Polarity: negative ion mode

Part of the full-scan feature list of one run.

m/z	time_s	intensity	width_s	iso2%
134.885	798	3.8e1	3	-
178.861	798	1.2e1	4	-
159.871	798	1.1e1	4	-
160.840	799	3.0e1	9	-
184.863	800	8.3e0	5	-
136.872	801	2.8e1	3	-
137.007	801	2.7e1	10	-
325.187	801	1.6e1	3	-
176.823	801	1.2e1	4	-
178.864	801	1.1e1	5	-
113.929	801	8.5e0	4	-
199.803	802	2.1e1	13	-
208.824	802	1.4e1	6	-
299.262	802	9.1e0	6	-
117.928	803	3.0e1	6	-
138.868	803	1.8e1	7	-
101.935	803	7.1e0	9	-
311.164	803	2.7e1	7	-
159.867	804	1.2e1	7	-
183.012	804	1.2e1	4	-
293.181	804	1.6e1	4	-
127.874	804	1.2e1	6	-
118.924	804	9.5e0	14	-
144.920	804	9.1e0	9	-
481.345	805	6.1e0	5	-
201.804	806	6.6e0	7	-
485.283	806	6.2e1	11	-
314.738	806	1.5e1	3	-
487.293	806	8.1e0	3	-
136.877	807	2.7e1	5	-
184.857	807	8.3e0	4	-
125.928	808	6.7e0	4	-
555.273	809	9.1e0	5	-
405.267	810	2.4e1	10	-
324.760	810	7.1e0	4	-
125.874	811	1.2e1	7	-
178.869	812	1.1e1	4	-
173.827	812	8.1e0	3	-
161.866	812	1.3e1	5	-
112.982	812	1.1e1	5	-
263.166	813	3.7e1	4	-
160.841	813	2.9e1	5	-
318.723	813	1.4e1	4	-
206.822	813	7.1e0	3	-
134.888	814	4.5e1	5	-
195.813	814	3.1e1	3	-
162.840	814	2.5e1	17	-
102.951	814	9.1e0	3	-
465.336	814	1.4e1	8	-
216.854	815	8.1e0	3	-
339.205	815	7.9e0	10	-
183.023	815	6.1e0	6	-
136.879	815	3.4e1	4	-
138.876	815	1.7e1	4	-
353.207	815	1.5e1	5	-
162.987	815	7.1e0	5	-
713.179	816	1.1e1	3	-
197.808	816	3.7e1	14	-
263.167	816	2.9e1	6	-
134.873	816	2.0e1	5	-
160.845	817	2.6e1	4	-
114.940	817	1.3e1	5	-
174.831	817	4.2e1	6	-
117.927	817	2.9e1	10	-
176.827	817	1.6e1	12	-
112.987	817	9.1e0	9	-
465.320	819	1.5e1	5	-
395.262	819	7.1e0	4	-
125.876	819	1.3e1	3	-
102.939	820	1.3e1	11	-
164.837	820	9.1e0	5	-
485.281	820	4.8e1	14	-
163.868	820	7.3e0	4	-
183.017	820	7.1e0	3	-
134.893	821	3.8e1	7	-
451.314	821	8.8e0	9	-
125.927	821	9.1e0	7	-
114.929	821	8.8e0	7	-
127.872	822	9.1e0	13	-
171.838	822	1.0e1	3	-
451.374	823	6.9e0	4	-
125.871	823	9.1e0	4	-
263.162	824	2.9e1	4	-
199.806	824	1.7e1	5	-
580.327	825	1.0e1	3	-
164.836	825	8.1e0	3	-
208.826	826	1.4e1	10	-
214.822	826	1.0e1	4	-
118.932	826	8.1e0	8	-
197.809	826	2.9e1	3	-
174.829	827	4.6e1	13	-
113.922	827	7.1e0	5	-
176.835	828	1.2e1	4	-
190.889	828	7.1e0	3	-
112.987	828	9.1e0	4	-
180.861	829	1.7e1	5	-
293.176	829	1.4e1	11	-
297.247	829	7.1e0	4	-
197.861	829	6.8e0	6	-
406.273	830	1.2e1	4	-
451.339	830	1.0e1	4	-
117.929	830	2.3e1	6	-
184.862	830	1.2e1	5	-
697.480	832	1.0e1	3	-
264.172	832	7.1e0	8	-
174.831	832	4.4e1	7	-
195.812	833	1.9e1	7	-
180.861	833	1.4e1	2	-
325.185	833	2.7e1	6	-
447.254	833	2.3e1	5	-
459.310	833	8.1e0	6	-
465.326	834	2.1e1	5	-
234.817	834	7.8e0	5	-
137.006	835	2.4e1	8	-
406.266	835	1.1e1	4	-
486.290	835	1.6e1	6	-
114.938	835	1.5e1	3	-
182.859	836	1.1e1	6	-
407.266	836	7.8e0	6	-
160.844	836	1.7e1	5	-
112.987	837	1.1e1	7	-
113.926	837	8.1e0	7	-
197.807	838	2.6e1	4	-
138.873	838	1.9e1	6	-
101.929	838	1.1e1	8	-
127.877	839	9.3e0	4	-
162.841	839	2.1e1	7	-
353.201	841	1.9e1	3	-
118.899	841	9.7e0	6	-
197.809	841	2.5e1	7	-
210.820	841	1.0e1	4	-
263.167	842	3.0e1	9	-
114.930	842	1.0e1	4	-
451.343	842	1.4e1	3	-
168.836	843	7.2e1	79	-
447.256	843	2.8e1	7	-
163.862	843	8.7e0	7	-
485.287	844	3.7e1	8	-
125.928	844	1.5e1	4	-
159.872	844	1.4e1	8	-
293.179	844	1.3e1	5	-
199.803	844	1.3e1	12	-
486.279	844	1.1e1	4	-
117.929	844	2.4e1	3	-
176.829	844	2.0e1	2	-
178.860	844	1.8e1	6	-
137.008	845	2.3e1	3	-
134.887	845	5.6e1	4	-
136.880	845	4.7e1	5	-
485.281	845	3.8e1	5	-
353.207	845	1.2e1	5	-
405.267	846	4.8e1	20	-
178.866	846	1.8e1	7	-
180.859	846	1.5e1	4	-
160.843	847	1.9e1	5	-
486.300	847	1.5e1	9	-
182.863	847	1.4e1	8	-
114.938	849	1.5e1	7	-
159.875	849	1.4e1	5	-
447.254	849	4.1e1	4	-
485.278	849	3.6e1	4	-
117.925	849	3.4e1	7	-
467.325	850	1.1e1	6	-
197.806	850	2.0e1	4	-
161.867	850	1.3e1	6	-
263.168	851	3.4e1	7	-
195.812	851	2.2e1	5	-
138.865	851	1.1e1	3	-
174.829	852	5.1e1	21	-
118.933	852	1.3e1	6	-
134.892	852	5.3e1	6	-
713.168	852	1.1e1	6	-
159.872	853	1.5e1	9	-
518.956	853	1.2e1	5	-
125.929	853	1.1e1	4	-
421.221	853	1.1e1	3	-
325.185	853	3.9e1	10	-
178.872	853	9.1e0	3	-
180.861	854	2.1e1	15	-
144.924	854	7.1e0	3	-
353.195	854	1.1e1	5	-
127.869	854	1.0e1	4	-
184.853	854	9.1e0	6	-
448.260	855	1.2e1	6	-
421.238	855	1.1e1	6	-
161.866	856	1.5e1	3	-
163.869	856	1.1e1	6	-
182.859	856	1.3e1	4	-
113.926	856	1.1e1	4	-
114.938	857	1.2e1	3	-
325.180	857	4.7e1	6	-
137.008	857	2.4e1	18	-
173.831	857	9.1e0	3	-
197.851	857	9.1e0	4	-
208.828	858	2.0e1	6	-
162.835	858	1.5e1	7	-
117.927	858	3.0e1	6	-
421.227	858	1.3e1	9	-
134.891	859	5.5e1	9	-
263.168	859	3.6e1	7	-
411.253	859	2.5e1	6	-
101.933	859	1.5e1	6	-
926.222	859	9.1e0	5	-
128.925	859	7.3e0	5	-
473.327	860	3.4e1	4	-
485.277	861	3.0e1	3	-
135.891	861	6.5e0	2	-
129.871	861	6.1e0	3	-
447.252	861	4.1e1	7	-
606.264	862	2.6e1	7	-
316.726	862	1.8e1	5	-
293.181	862	1.7e1	3	-
112.986	863	1.0e1	3	-
465.332	863	2.3e1	21	-
199.848	863	2.0e1	5	-
138.870	863	1.9e1	11	-
117.926	864	2.9e1	7	-
326.186	864	1.1e1	3	-
101.930	865	1.5e1	4	-
135.896	865	6.1e0	4	-
159.874	865	1.3e1	4	-
197.810	866	1.8e1	13	-
653.262	866	1.7e1	4	-
263.162	867	3.9e1	9	-
473.323	867	3.6e1	8	-
353.213	867	1.3e1	5	-
326.191	868	1.6e1	7	-
466.339	868	1.1e1	4	-
321.213	868	1.5e1	4	-
101.933	869	2.1e1	5	-
134.895	869	5.4e1	7	-
138.874	869	1.5e1	4	-
713.174	869	1.2e1	11	-
118.928	869	1.2e1	6	-
173.827	869	8.1e0	4	-
112.985	870	1.8e1	24	-
421.234	870	1.4e1	2	-
174.827	871	4.3e1	10	-
683.535	871	1.6e1	6	-
113.924	871	1.1e1	12	-
407.263	871	7.1e0	4	-
447.247	872	3.1e1	3	-
316.718	872	1.0e1	4	-
318.725	873	1.8e1	13	-
654.400	873	1.0e1	4	-
312.734	873	7.1e0	3	-
136.885	873	4.1e1	5	-
443.298	873	1.2e1	7	-
180.862	874	1.6e1	4	-
685.495	874	1.2e1	3	-
320.720	874	1.0e1	6	-
569.439	874	7.1e0	5	-
180.867	875	1.6e1	5	-
406.261	876	2.0e1	5	-
101.929	876	1.4e1	6	-
670.530	876	1.4e1	5	-
138.871	876	1.0e1	4	-
657.418	877	1.8e1	6	-
174.832	877	4.8e1	8	-
293.176	877	3.7e1	8	-
173.828	877	6.5e0	8	-
199.853	878	3.0e1	11	-
669.503	878	2.2e1	2	-
176.827	878	1.6e1	4	-
197.853	878	1.3e1	4	-
144.922	878	1.1e1	12	-
125.929	878	1.4e1	5	-
485.282	879	4.9e1	9	-
206.824	879	7.1e0	6	-
887.707	879	1.2e1	12	-
183.008	879	6.1e0	3	-
681.532	880	8.1e0	5	-
326.762	880	7.8e0	3	-
137.005	880	1.8e1	3	-
494.098	881	1.1e1	4	-
117.926	881	3.1e1	16	-
326.187	881	1.5e1	10	-
698.502	881	1.1e1	4	-
168.837	882	7.1e1	45	-
293.176	882	4.1e1	13	-
406.272	882	1.9e1	7	-
216.856	882	1.1e1	3	-
299.254	883	1.0e1	4	-
751.561	883	6.8e0	3	-
777.472	883	6.1e0	5	-
180.866	883	1.6e1	3	-
138.875	883	1.5e1	6	-
201.850	883	1.0e1	7	-
421.225	884	2.1e1	3	-
118.930	884	1.2e1	5	-
197.860	884	9.1e0	6	-
134.890	884	6.3e1	21	-
466.337	884	6.1e0	4	-
208.822	885	1.8e1	6	-
160.837	885	1.1e1	4	-
325.178	885	5.3e1	3	-
451.326	885	2.2e1	10	-
405.265	886	7.3e1	20	-
136.895	886	2.3e1	4	-
195.812	886	1.8e1	6	-
164.838	886	1.1e1	7	-
713.519	886	2.0e1	9	-
494.117	887	1.6e1	6	-
712.493	887	1.5e1	3	-
176.825	887	1.4e1	6	-
140.868	887	9.1e0	6	-
137.005	888	1.4e1	8	-
210.817	888	9.8e0	5	-
123.902	888	7.6e0	4	-
102.931	888	1.7e1	5	-
325.184	889	5.9e1	13	-
135.893	889	1.0e1	4	-
182.867	889	9.1e0	5	-
700.516	889	9.0e0	5	-
683.515	889	2.1e1	3	-
903.671	889	8.1e0	4	-
176.831	890	1.0e1	4	-
466.338	891	1.0e1	10	-
669.507	891	2.5e1	5	-
200.855	892	2.4e1	10	-
195.814	892	1.9e1	6	-
184.861	892	8.1e0	5	-
102.933	893	1.9e1	5	-
485.275	893	4.2e1	6	-
114.934	893	1.6e1	7	-
496.105	893	1.2e1	5	-
494.091	894	2.4e1	3	-
902.677	894	1.2e1	5	-
321.216	895	1.7e1	3	-
210.821	895	1.3e1	3	-
200.857	895	3.0e1	12	-
684.518	895	1.9e1	6	-
160.840	895	1.7e1	5	-
208.827	896	2.1e1	7	-
113.923	896	1.5e1	5	-
184.857	896	1.0e1	4	-
568.952	896	9.0e0	5	-
887.687	896	2.3e1	7	-
102.937	896	1.4e1	3	-
494.106	897	2.6e1	2	-
421.225	897	2.1e1	8	-
125.926	897	2.3e1	6	-
492.112	897	2.3e1	6	-
135.898	897	1.3e1	4	-
294.188	898	1.4e1	4	-
926.242	898	1.2e1	5	-
159.868	898	1.2e1	8	-
326.185	898	1.1e1	4	-
172.829	899	6.7e1	8	-
113.926	899	1.9e1	10	-
199.852	900	4.4e1	6	-
321.213	900	1.7e1	6	-
144.922	900	1.4e1	6	-
406.270	900	2.6e1	17	-
683.488	900	1.5e1	6	-
197.856	900	1.2e1	5	-
136.896	901	3.5e1	4	-
197.808	901	2.4e1	3	-
176.826	901	1.6e1	8	-
887.676	902	2.4e1	3	-
481.332	902	2.4e1	7	-
466.335	902	1.5e1	5	-
681.481	902	8.8e0	4	-
641.407	903	1.3e1	4	-
135.891	903	1.0e1	5	-
117.925	904	4.9e1	22	-
216.848	904	2.6e1	4	-
241.794	904	1.1e1	6	-
201.842	904	7.7e0	5	-
670.498	904	2.4e1	5	-
486.296	904	2.0e1	5	-
210.826	904	1.9e1	10	-
136.891	905	3.2e1	5	-
160.836	905	2.2e1	3	-
197.814	905	2.3e1	6	-
467.316	906	2.0e1	6	-
421.229	906	1.6e1	3	-
712.517	906	1.5e1	7	-
172.833	906	6.5e1	13	-
174.828	906	3.6e1	11	-
677.525	906	6.1e0	3	-
172.829	907	6.6e1	4	-
118.926	907	2.4e1	9	-
123.905	907	8.6e0	5	-
195.810	908	2.3e1	17	-
310.747	908	2.0e1	3	-
138.872	908	1.7e1	10	-
888.706	908	1.7e1	6	-
293.177	908	5.7e1	21	-
465.332	908	2.8e1	7	-
125.927	908	2.4e1	8	-
455.314	908	1.9e1	5	-
160.841	908	1.9e1	3	-
199.849	909	5.6e1	10	-
492.108	910	2.9e1	6	-
197.806	910	2.9e1	10	-
667.500	910	2.0e1	4	-
902.659	910	3.1e1	2	-
670.509	910	2.4e1	2	-
234.817	910	1.6e1	5	-
